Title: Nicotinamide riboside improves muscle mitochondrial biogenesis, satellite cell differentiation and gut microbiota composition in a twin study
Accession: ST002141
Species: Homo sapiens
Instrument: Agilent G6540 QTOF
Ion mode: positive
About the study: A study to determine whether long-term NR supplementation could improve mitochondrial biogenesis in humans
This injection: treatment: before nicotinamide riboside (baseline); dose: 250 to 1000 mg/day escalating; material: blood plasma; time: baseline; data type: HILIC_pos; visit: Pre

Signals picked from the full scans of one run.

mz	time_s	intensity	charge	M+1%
538.538	4	1.0e3	-	-
256.177	5	4.7e2	-	-
498.401	7	5.9e2	-	-
410.349	7	6.5e2	-	-
349.294	7	4.0e2	-	-
381.345	8	5.8e2	-	-
272.233	9	1.0e3	-	-
133.077	9	5.4e2	-	-
199.180	9	7.0e2	-	-
306.278	9	5.8e2	-	-
125.070	9	5.0e2	-	-
111.055	10	3.9e2	-	-
364.308	11	7.5e2	-	-
382.379	11	6.9e2	-	-
277.196	11	6.4e2	-	-
172.097	11	5.8e2	-	-
141.099	11	5.2e2	-	-
227.214	11	5.2e2	-	-
174.126	11	4.4e2	-	-
186.125	11	4.0e2	-	-
251.155	12	6.9e2	-	-
142.097	12	6.4e2	-	-
528.436	12	5.6e2	-	-
228.231	12	5.5e2	-	-
156.113	12	6.5e2	-	-
155.120	12	5.3e2	-	-
163.131	12	4.7e2	-	-
169.132	13	4.4e2	-	-
111.091	13	4.8e2	-	-
235.130	14	4.2e2	-	-
253.096	14	4.1e2	-	-
528.423	14	4.0e2	-	-
227.175	15	1.9e3	-	-
200.165	15	6.4e2	-	-
210.158	15	6.3e2	-	-
547.397	15	5.6e2	-	-
170.127	15	5.1e2	-	-
679.510	15	5.0e2	1	47
121.100	15	4.3e2	-	-
174.953	15	4.2e2	-	-
149.022	15	4.0e2	-	-
167.116	15	4.0e2	-	-
224.128	16	5.6e2	-	-
223.216	16	5.1e2	-	-
226.122	16	4.6e2	-	-
435.176	16	4.2e2	-	-
182.135	16	4.1e2	-	-
346.132	16	5.2e2	-	-
470.394	16	5.0e2	-	-
585.473	17	6.1e2	-	-
150.075	17	4.9e2	-	-
542.427	17	4.7e2	-	-
440.378	17	4.6e2	-	-
128.116	17	4.4e2	-	-
208.170	17	4.1e2	-	-
432.278	17	4.1e2	-	-
251.185	18	6.0e2	-	-
366.375	18	5.3e2	-	-
202.179	18	5.0e2	-	-
298.046	18	4.3e2	-	-
256.175	18	9.0e2	-	-
245.193	18	4.4e2	-	-
223.992	19	5.4e2	-	-
157.133	20	1.1e3	-	-
171.150	20	5.6e2	-	-
364.140	20	4.7e2	-	-
396.353	20	4.7e2	-	-
283.179	20	4.1e2	-	-
59.060	20	6.0e2	-	-
137.070	20	4.7e2	-	-
294.250	20	4.5e2	-	-
209.163	20	4.4e2	-	-
629.504	20	4.1e2	-	-
429.340	20	4.0e2	-	-
167.153	21	6.0e2	-	-
181.170	21	5.5e2	-	-
239.083	21	5.4e2	-	-
337.326	21	5.4e2	-	-
255.207	21	4.5e2	-	-
107.070	21	4.4e2	-	-
372.273	21	8.2e2	-	-
256.264	21	6.3e2	-	-
410.344	21	4.8e2	-	-
127.086	21	4.5e2	-	-
206.191	22	6.8e2	-	-
319.284	22	5.5e2	-	-
235.133	22	3.9e2	-	-
227.170	23	1.6e3	-	-
195.185	23	7.0e2	-	-
141.103	23	5.5e2	-	-
310.131	23	5.3e2	-	-
153.102	23	4.4e2	-	-
133.075	23	4.7e2	-	-
145.076	23	4.2e2	-	-
147.983	24	4.5e2	-	-
601.472	27	2.1e3	-	-
123.116	27	2.1e3	-	-
475.377	27	1.7e3	-	-
538.416	28	2.7e3	-	-
445.334	28	2.5e3	-	-
527.427	28	2.4e3	-	-
251.201	28	2.3e3	-	-
391.343	28	2.2e3	-	-
634.453	28	2.2e3	-	-
509.387	28	2.1e3	-	-
489.359	29	2.6e3	-	-
293.212	29	2.6e3	-	-
507.369	29	2.0e3	-	-
221.154	29	1.5e3	-	-
317.211	29	1.4e3	-	-
613.294	29	2.5e3	-	-
125.107	29	2.3e3	-	-
752.379	29	2.2e3	-	-
150.128	29	2.1e3	-	-
578.282	30	2.5e3	-	-
588.294	30	2.1e3	-	-
59.049	30	2.0e3	-	-
542.433	30	2.0e3	-	-
450.773	30	1.9e3	-	-
276.197	31	1.7e3	-	-
1221.829	31	1.6e3	1	94
754.385	31	1.8e3	-	-
708.344	31	1.7e3	-	-
638.335	31	1.7e3	-	-
1012.498	31	1.4e3	1	64
940.474	31	1.4e3	-	-
186.149	31	1.4e3	-	-
766.387	31	1.3e3	-	-
1056.523	31	1.2e3	-	-
710.360	31	1.2e3	-	-
391.285	31	1.2e3	-	-
435.274	32	2.6e3	-	-
666.335	32	2.5e3	-	-
796.396	32	2.5e3	1	31
884.447	32	2.4e3	-	-
111.117	32	2.2e3	-	-
615.246	32	2.0e3	-	-
433.329	32	2.0e3	-	-
882.435	32	2.0e3	1	50
840.423	32	1.9e3	-	-
838.411	32	1.8e3	-	-
530.281	32	1.8e3	-	-
768.398	32	1.7e3	-	-
1070.537	32	1.7e3	-	-
896.450	32	1.1e3	-	-
678.334	32	1.1e3	-	-
898.464	32	2.2e3	-	-
970.485	32	1.9e3	-	-
1200.601	32	1.3e3	-	-
1098.535	32	1.2e3	-	-
954.466	32	9.0e2	-	-
345.171	33	2.3e3	-	-
331.190	33	2.0e3	-	-
926.459	33	1.9e3	1	56
178.088	33	1.9e3	-	-
205.099	33	1.8e3	-	-
1028.524	33	1.6e3	1	60
105.954	33	1.6e3	-	-
826.410	33	1.5e3	-	-
447.311	33	1.3e3	-	-
996.599	33	1.3e3	-	-
1014.505	33	1.3e3	-	-
825.413	33	9.6e2	-	-
1026.512	33	9.5e2	1	88
243.287	33	9.0e2	-	-
364.305	33	7.9e2	-	-
585.477	33	7.2e2	-	-
398.319	33	6.9e2	-	-
672.525	33	6.2e2	-	-
607.295	34	2.0e3	-	-
712.343	34	1.5e3	-	-
1158.587	34	1.5e3	-	-
208.133	34	1.4e3	-	-
1144.571	34	1.3e3	-	-
312.325	34	1.2e3	-	-
335.222	34	1.1e3	-	-
1142.561	34	1.0e3	-	-
378.324	34	9.9e2	-	-
956.471	34	9.5e2	-	-
890.450	34	8.9e2	-	-
798.406	34	7.6e2	-	-
225.065	34	2.4e3	-	-
202.144	34	2.0e3	-	-
537.535	34	1.5e3	-	-
428.336	34	1.5e3	-	-
1288.650	34	1.2e3	-	-
869.437	34	8.4e2	-	-
565.568	34	7.4e2	-	-
478.198	35	1.7e3	-	-
139.123	35	1.5e3	-	-
738.358	35	7.4e2	-	-
1086.537	35	6.7e2	-	-
532.294	35	1.5e3	-	-
581.380	36	2.1e3	-	-
188.129	36	1.6e3	-	-
367.201	36	1.5e3	-	-
442.230	36	1.4e3	-	-
162.128	36	1.4e3	-	-
195.147	36	9.7e2	-	-
1418.711	36	8.5e2	-	-
